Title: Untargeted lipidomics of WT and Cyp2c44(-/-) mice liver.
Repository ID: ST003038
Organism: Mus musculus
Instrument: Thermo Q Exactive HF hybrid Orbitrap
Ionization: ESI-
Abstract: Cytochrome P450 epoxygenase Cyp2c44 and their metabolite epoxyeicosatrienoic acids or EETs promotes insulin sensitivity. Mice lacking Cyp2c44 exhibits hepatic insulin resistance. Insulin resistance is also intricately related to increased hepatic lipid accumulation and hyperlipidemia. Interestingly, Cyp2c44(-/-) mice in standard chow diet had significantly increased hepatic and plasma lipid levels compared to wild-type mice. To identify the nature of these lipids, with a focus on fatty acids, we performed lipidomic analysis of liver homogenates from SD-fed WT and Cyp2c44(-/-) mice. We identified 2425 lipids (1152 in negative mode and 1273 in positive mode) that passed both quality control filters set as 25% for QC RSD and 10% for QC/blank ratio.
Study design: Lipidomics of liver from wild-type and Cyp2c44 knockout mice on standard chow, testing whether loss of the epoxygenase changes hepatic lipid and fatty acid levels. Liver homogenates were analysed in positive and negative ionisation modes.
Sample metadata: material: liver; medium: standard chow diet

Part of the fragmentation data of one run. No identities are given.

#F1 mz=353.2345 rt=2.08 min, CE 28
309.245	90
300.958	100
291.232	83
181.087	37
139.878	36
112.986	33
96.960	52
71.014	31
59.014	92
57.035	50

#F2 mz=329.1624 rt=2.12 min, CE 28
329.163	100
300.969	24
283.192	19
241.034	12
236.107	14
216.081	11
171.103	12
143.072	25
133.162	12
113.061	12
99.046	12
87.009	37
59.014	21
57.035	21

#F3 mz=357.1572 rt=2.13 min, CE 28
357.153	49
311.151	41
216.927	39
112.986	88
99.926	53
99.045	34
97.066	48
90.100	35
87.009	100
83.050	34
61.988	59
59.014	90

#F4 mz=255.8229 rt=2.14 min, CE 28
255.823	5
219.846	100

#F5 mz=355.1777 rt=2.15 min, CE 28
309.171	48
300.968	58
215.261	83
184.963	44
116.929	100
112.986	45
111.009	34
100.934	35
99.926	93
98.957	32
61.988	32
59.014	67
57.035	46

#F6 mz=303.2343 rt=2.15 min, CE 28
303.234	100
300.960	14
259.243	11
257.103	12
213.943	21
195.103	7
163.840	12
99.046	6
97.066	7
87.009	11
73.029	12
59.014	8
57.035	12

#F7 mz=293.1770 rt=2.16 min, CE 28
293.178	43
249.187	8
237.109	4
236.106	100
222.158	4
221.155	93
220.147	29
214.018	5
193.159	2
192.116	2
71.013	9

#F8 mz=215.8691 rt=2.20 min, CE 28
197.118	4
179.901	5
177.904	16
171.103	7
170.871	4
157.863	16
153.129	2
153.092	3
126.881	4
125.874	100
73.029	2
71.013	3
59.014	5
57.035	5

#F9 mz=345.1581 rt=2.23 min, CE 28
345.156	100
300.987	19
300.953	27
280.983	21
241.110	17
234.117	17
143.072	24
112.986	35
99.046	18
97.066	28
87.009	35
73.029	18
59.014	31
57.035	40

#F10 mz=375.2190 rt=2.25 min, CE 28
375.218	100
329.161	19
215.937	18
158.979	28
143.071	11
125.061	10
113.061	12
101.025	14
99.046	15
97.066	13
95.050	14
87.009	19
61.988	15
57.035	10

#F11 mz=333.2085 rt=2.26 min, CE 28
333.205	100
315.195	20
300.973	17
139.908	14
113.061	16
83.966	16
78.087	14
61.988	22
57.035	20

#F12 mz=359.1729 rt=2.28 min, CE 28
359.174	65
313.166	82
300.968	47
215.847	74
187.149	35
122.040	37
116.928	42
112.986	77
101.025	37
97.066	68
87.009	90
61.988	58
59.014	100
57.035	58

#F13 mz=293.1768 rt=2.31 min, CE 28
293.177	44
249.186	9
237.110	4
236.106	100
222.159	4
221.155	97
220.147	30
193.160	18
192.116	5
136.089	2
71.013	7

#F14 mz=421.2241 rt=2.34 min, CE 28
300.977	34
272.958	80
257.762	28
158.979	100
130.984	31
129.036	21
120.905	19
112.986	29
61.988	95
57.034	21

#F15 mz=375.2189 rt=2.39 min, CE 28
375.218	100
357.205	12
329.159	29
300.954	14
214.756	36
158.979	24
143.073	12
113.061	12
99.045	12
95.050	12
87.009	21
61.988	15
59.014	16
57.035	10

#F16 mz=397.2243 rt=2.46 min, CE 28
300.968	64
299.083	64
248.209	49
112.986	100
99.926	89
87.009	78
61.989	61
59.014	75
57.035	68

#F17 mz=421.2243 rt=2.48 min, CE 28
394.336	22
300.981	26
292.242	21
273.857	22
272.960	45
214.887	57
158.979	81
112.986	100
100.934	19
68.995	30
61.988	61
57.035	23

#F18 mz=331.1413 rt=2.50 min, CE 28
331.139	44
300.963	36
269.191	38
217.263	62
116.929	58
113.061	41
112.986	100
99.926	42
99.045	91
87.045	42
87.009	71
59.014	82
57.035	58

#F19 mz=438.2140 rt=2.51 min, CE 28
300.974	5
134.895	4
112.986	6
76.929	4
67.991	4
61.988	100

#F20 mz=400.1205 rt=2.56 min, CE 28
394.005	11
355.165	19
355.119	55
337.110	15
300.961	14
214.757	36
144.924	38
116.929	23
115.921	58
112.986	29
100.934	82
99.926	100
87.009	12
61.988	20

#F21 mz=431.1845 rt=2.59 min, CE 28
431.184	92
385.181	63
300.964	54
158.978	42
112.986	100
100.934	33
87.009	63
68.995	61
61.988	82
59.014	42
57.035	47

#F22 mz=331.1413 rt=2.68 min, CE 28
331.138	41
316.882	38
300.969	56
217.159	47
215.163	100
139.076	35
112.986	95
99.046	69
97.066	43
87.009	77
78.106	32
59.014	55

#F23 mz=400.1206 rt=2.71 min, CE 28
355.121	45
300.976	23
219.051	12
213.871	26
213.847	27
202.785	13
165.850	15
144.923	31
125.059	13
115.921	43
112.986	47
100.934	68
99.926	100
99.919	15

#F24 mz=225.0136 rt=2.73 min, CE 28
213.758	8
207.101	4
197.119	3
181.160	8
181.123	4
181.087	4
163.077	3
137.097	4
112.986	100
87.009	4
71.088	2
71.050	3
68.995	30
59.014	3

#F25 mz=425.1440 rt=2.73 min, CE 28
407.283	7
363.289	7
300.961	7
288.937	9
217.014	6
216.993	11
158.979	8
112.986	100
99.926	7
71.013	5
68.995	34
61.988	6
57.035	7
52.898	5

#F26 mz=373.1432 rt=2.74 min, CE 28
373.142	100
300.965	47
247.169	57
190.100	29
178.811	25
143.071	27
116.929	26
112.986	53
99.046	35
87.009	51
80.975	47
61.988	34
59.014	33
57.035	25

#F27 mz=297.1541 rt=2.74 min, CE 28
297.154	100
279.231	2
279.198	2
253.217	2
183.897	2
183.139	2
183.013	5
161.840	2
139.908	2
99.926	2
59.014	3
57.035	1

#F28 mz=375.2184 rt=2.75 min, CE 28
375.221	100
329.160	86
300.978	40
158.979	31
143.071	30
112.986	53
97.066	66
87.009	49
83.050	33
81.875	27
69.034	28
61.988	32
57.035	30

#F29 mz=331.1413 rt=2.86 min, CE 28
300.959	55
112.986	67
99.045	100
87.009	65
73.029	47
59.014	37

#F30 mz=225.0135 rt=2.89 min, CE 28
213.013	4
212.988	8
207.103	7
181.160	2
181.123	4
179.057	3
163.113	3
137.098	3
112.986	100
71.049	2
68.995	40

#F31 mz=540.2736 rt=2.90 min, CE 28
540.273	100
343.230	49
330.235	13
300.958	22
281.229	21
214.048	43
207.114	16
112.986	63
101.025	50
83.931	11
68.995	27
61.988	47
53.045	14

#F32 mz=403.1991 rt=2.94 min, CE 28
403.198	74
300.979	28
300.946	27
215.040	70
174.956	44
172.036	26
125.151	27
112.986	100
100.934	42
99.926	37
87.009	65
68.995	31
57.035	33

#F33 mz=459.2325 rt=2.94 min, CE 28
459.231	100
351.916	2
300.974	3
191.108	16
115.921	3
112.986	11
99.926	4
78.958	3
68.995	5
61.988	4
59.014	3
51.026	3

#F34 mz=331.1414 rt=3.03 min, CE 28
331.139	88
300.979	55
139.077	38
112.986	86
99.045	100
89.011	36
87.009	74
68.037	34
57.035	44

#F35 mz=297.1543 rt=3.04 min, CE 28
297.154	100
279.233	2
279.198	2
253.218	2
186.980	1
184.020	3
138.903	1
87.009	2
59.014	2
57.035	2

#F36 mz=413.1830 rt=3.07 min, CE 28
300.972	45
213.952	57
213.929	58
112.986	100
100.934	29
99.927	35
59.014	42

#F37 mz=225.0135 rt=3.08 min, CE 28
214.007	5
213.984	3
207.104	3
181.161	2
181.124	4
137.097	4
127.983	2
112.986	100
87.009	4
68.995	35
60.915	2
57.035	2

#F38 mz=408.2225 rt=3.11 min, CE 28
408.222	100
300.956	4
272.956	3
158.978	4
124.008	3
112.985	3
106.981	3
99.926	3
79.957	7
61.988	8

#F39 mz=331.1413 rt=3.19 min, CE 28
331.139	53
300.964	56
279.176	34
214.264	50
214.241	73
150.892	33
139.842	39
112.986	75
99.046	100
87.009	63
68.995	37
68.011	37
59.014	48
57.035	50

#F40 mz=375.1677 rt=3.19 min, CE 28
375.169	53
342.714	36
329.161	100
300.986	32
300.953	52
297.915	37
208.000	32
143.072	64
139.075	30
112.986	76
109.064	32
99.045	45
87.009	72

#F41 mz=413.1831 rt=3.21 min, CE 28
314.368	25
300.959	47
120.919	30
112.986	100
100.934	40
99.926	36
87.009	28
68.995	33
59.014	41
57.035	27

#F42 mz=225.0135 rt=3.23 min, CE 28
212.891	9
207.104	2
181.161	2
181.123	2
181.088	3
137.098	3
112.986	100
109.066	3
97.123	2
87.009	2
68.995	33
59.014	3

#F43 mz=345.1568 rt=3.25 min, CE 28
345.156	100
290.725	25
283.927	25
218.019	37
140.851	22
116.928	32
112.986	66
87.009	47
68.995	33
59.014	28
57.035	43

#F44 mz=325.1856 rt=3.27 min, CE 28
325.185	100
307.229	20
307.193	2
304.007	1
300.960	2
281.249	31
281.214	3
279.232	3
263.239	4
130.136	1
87.982	1
84.121	1
59.014	2
58.985	1

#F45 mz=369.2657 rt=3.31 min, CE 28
369.261	100
351.295	8
323.261	7
311.223	12
307.262	6
283.228	5
220.781	5
185.964	5
143.071	6
127.144	5
112.986	9
87.009	11
59.014	10
57.035	11

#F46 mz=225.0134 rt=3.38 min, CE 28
207.102	4
181.124	3
181.088	2
137.097	5
112.986	100
71.049	2
68.995	33

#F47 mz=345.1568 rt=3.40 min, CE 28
345.154	100
218.025	30
146.933	19
112.986	33
87.009	32
59.014	32
57.035	21

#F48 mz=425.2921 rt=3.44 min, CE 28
367.249	40
365.271	60
354.852	32
351.341	32
311.170	55
300.973	98
295.266	54
288.940	33
112.986	56
100.934	36
99.926	41
61.988	46
59.014	100
57.035	41

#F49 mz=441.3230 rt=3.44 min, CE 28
441.328	100
300.973	16
262.737	10
235.268	11
160.182	12
112.986	38
87.009	16
73.028	12
68.995	20
59.014	25
57.035	15

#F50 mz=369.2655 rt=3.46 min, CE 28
369.260	100
311.218	10
311.171	12
300.957	12
226.160	7
116.929	23
112.986	17
100.934	9
99.926	12
87.009	11
59.014	12
57.035	7

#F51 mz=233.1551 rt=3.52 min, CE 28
233.155	100
159.066	1

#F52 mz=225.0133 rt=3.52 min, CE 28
213.805	6
207.104	2
181.160	2
181.087	2
137.097	5
112.986	100
68.995	31
57.035	2

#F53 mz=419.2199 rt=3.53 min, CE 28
331.987	51
241.882	48
112.986	100
107.031	41
97.066	84
87.009	73
73.029	44
61.988	51
59.014	50
57.035	59

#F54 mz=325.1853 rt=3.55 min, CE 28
325.185	100
307.229	1
300.967	1
281.254	1
281.223	2
279.233	2
272.047	1
227.181	1
220.957	1
197.028	1
168.989	1
147.139	1
113.061	1
59.014	1

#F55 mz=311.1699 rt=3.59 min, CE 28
311.170	100
293.214	1
198.036	1
183.012	3
174.956	1

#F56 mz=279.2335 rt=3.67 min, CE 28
279.233	100
59.014	3

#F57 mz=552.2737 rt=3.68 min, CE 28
552.273	100
381.991	7
327.234	49
300.952	9
283.243	21
272.046	7
215.965	8
215.946	14
152.996	11
112.986	12
85.097	7
61.988	46
59.014	14
54.082	7

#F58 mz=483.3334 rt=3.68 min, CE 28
483.327	100
465.192	21
423.311	25
311.221	19
300.972	20
116.929	38
112.986	51
100.934	20
99.926	31
87.009	21
68.995	29
61.988	25
59.014	31
57.035	27

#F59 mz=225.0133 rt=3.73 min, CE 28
207.102	3
181.123	3
181.087	2
163.114	3
137.097	4
112.986	100
68.995	27
57.035	2

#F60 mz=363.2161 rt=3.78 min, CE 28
363.213	66
335.209	4
317.210	24
317.172	5
296.230	8
295.229	100
292.118	4
277.218	16
246.123	5
215.880	4
195.139	21
158.979	5
61.988	5
57.035	4

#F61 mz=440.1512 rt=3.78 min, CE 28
395.156	40
377.142	20
300.969	14
214.231	31
144.924	49
120.916	10
116.929	31
115.921	60
112.986	14
100.934	98
99.926	100
83.961	9
80.989	10
61.988	10

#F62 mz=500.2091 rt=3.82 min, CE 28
433.223	11
432.222	100
300.966	6
217.744	4
148.865	4
137.890	4
124.008	56
112.986	18
79.957	10
68.995	5
61.988	13
59.014	5
57.035	5

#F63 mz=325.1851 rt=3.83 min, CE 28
325.185	100
307.229	1
300.981	2
300.943	2
281.226	10
279.233	3
227.180	2
212.947	5
204.886	1
197.028	2
183.013	2
168.990	1
135.117	1
59.014	2

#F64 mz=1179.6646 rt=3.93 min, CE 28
613.336	12
612.331	69
553.311	7
552.408	4
552.310	100
328.238	4
327.234	59
300.960	5
283.243	27
242.079	6
229.196	5
168.043	2
152.995	2

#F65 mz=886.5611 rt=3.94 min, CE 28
886.553	7
552.310	23
327.234	7
320.231	7
319.271	5
319.229	100
301.219	17
300.964	7
257.228	12
219.139	12
203.180	4
175.149	7
113.097	4
112.986	5

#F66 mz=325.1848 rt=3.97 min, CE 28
325.185	100
307.230	2
307.099	1
281.223	11
279.233	5
227.182	2
215.869	4
83.050	2
59.014	4

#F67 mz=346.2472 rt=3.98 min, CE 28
346.246	100
331.122	9
328.236	21
200.793	6
170.090	10
169.088	12
126.946	6
99.046	7
97.066	6
87.009	9
59.014	10

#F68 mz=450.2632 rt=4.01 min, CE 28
450.262	25
432.788	6
390.281	6
300.982	5
300.948	5
254.222	4
253.218	100
99.870	4
92.992	4
61.988	11

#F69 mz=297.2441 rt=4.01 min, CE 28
297.244	100
57.035	1

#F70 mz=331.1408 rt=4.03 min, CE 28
331.140	84
300.968	100
298.874	40
145.051	38
112.986	78
99.045	59
97.066	47
87.009	71
59.014	76
57.035	81

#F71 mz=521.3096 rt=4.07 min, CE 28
491.257	25
300.978	100
214.049	82
112.986	65
61.988	56
57.035	37

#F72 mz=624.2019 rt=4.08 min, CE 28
624.202	100
606.198	28
279.970	19
235.919	19
196.895	23
179.893	25
152.996	69
141.961	17
115.921	14
112.986	98
100.934	22
78.959	51
68.995	25
61.988	62

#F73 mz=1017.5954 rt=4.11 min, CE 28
525.284	10
524.371	4
524.279	100
327.233	30
300.967	2
283.244	15
271.038	2
229.195	2
214.049	5
100.934	3

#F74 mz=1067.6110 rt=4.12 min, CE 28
525.283	10
524.279	100
328.236	2
327.234	29
283.243	16
229.197	4
214.049	5
140.012	2
78.959	2

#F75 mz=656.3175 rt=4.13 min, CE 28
332.006	2
300.968	5
259.012	2
221.047	2
213.247	9
158.976	3
112.986	100
68.995	14
61.988	5
57.035	2

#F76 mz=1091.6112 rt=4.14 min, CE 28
525.282	8
524.370	3
524.279	100
328.237	2
327.233	32
283.243	17
229.195	2
216.201	3
214.048	5
140.012	3
78.959	2

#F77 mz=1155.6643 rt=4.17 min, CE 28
612.332	50
589.324	8
588.329	53
553.312	12
552.310	82
528.310	69
327.233	25
303.234	100
300.991	9
300.948	19
283.243	16
259.243	11
242.080	12
224.069	18

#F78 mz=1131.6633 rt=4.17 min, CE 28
963.534	3
802.241	3
692.346	4
589.327	7
588.332	73
529.308	9
528.310	69
304.236	8
303.234	100
300.961	5
259.243	9
242.079	4
196.932	3
120.922	4

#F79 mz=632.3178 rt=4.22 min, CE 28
279.233	4
112.986	100
68.995	9
61.988	3

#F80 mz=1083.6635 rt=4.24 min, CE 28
565.334	3
564.331	36
505.317	3
504.310	41
280.237	6
279.233	100
242.080	2

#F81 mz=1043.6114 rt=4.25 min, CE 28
525.282	11
524.279	100
327.234	23
283.244	13
214.048	4
196.038	13
140.012	3
78.959	5

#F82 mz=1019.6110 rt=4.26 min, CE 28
501.282	10
500.279	100
304.237	6
303.234	86
259.244	8
214.049	6
205.197	2
140.012	3

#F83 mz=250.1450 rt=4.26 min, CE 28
250.145	100
112.986	1

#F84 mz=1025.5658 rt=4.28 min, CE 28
525.281	7
524.279	100
501.281	6
500.279	79
327.234	21
304.237	5
303.234	69
300.952	7
283.244	14
259.243	6
214.049	9
196.038	15
140.012	4
78.959	7

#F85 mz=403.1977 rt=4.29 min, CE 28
403.196	100
363.696	34
357.195	38
160.980	32
112.986	67
99.927	38
99.046	35
97.066	32
87.984	37
87.009	67
59.014	51
57.035	64

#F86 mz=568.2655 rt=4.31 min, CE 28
568.258	21
500.279	74
304.237	5
303.234	100
282.244	6
281.240	10
280.236	9
279.232	5
259.243	11
152.996	5
112.986	10
78.959	7
61.988	8
59.014	6

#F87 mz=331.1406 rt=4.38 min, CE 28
331.139	82
318.271	31
143.071	36
113.062	36
112.986	89
100.934	34
99.045	59
97.066	42
97.030	30
87.009	95
73.029	31
68.995	37
59.014	100
57.035	58

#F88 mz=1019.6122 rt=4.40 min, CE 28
477.282	6
476.279	59
280.237	6
279.233	100
214.049	2
78.959	2

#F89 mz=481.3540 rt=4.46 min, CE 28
481.358	100
463.342	12
419.357	11
217.092	11
190.090	6
112.986	13
97.066	9
87.009	14
61.988	13
59.014	12
57.035	13

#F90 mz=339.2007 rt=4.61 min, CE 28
339.201	100
300.955	2
297.243	1
295.265	1
183.012	1
57.035	1

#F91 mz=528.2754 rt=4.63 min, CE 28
528.272	55
468.299	10
303.234	100
300.972	5
259.244	7
242.221	9
242.044	11
241.218	8
140.012	10
112.986	14
78.959	11
68.995	6
61.988	10
59.014	7
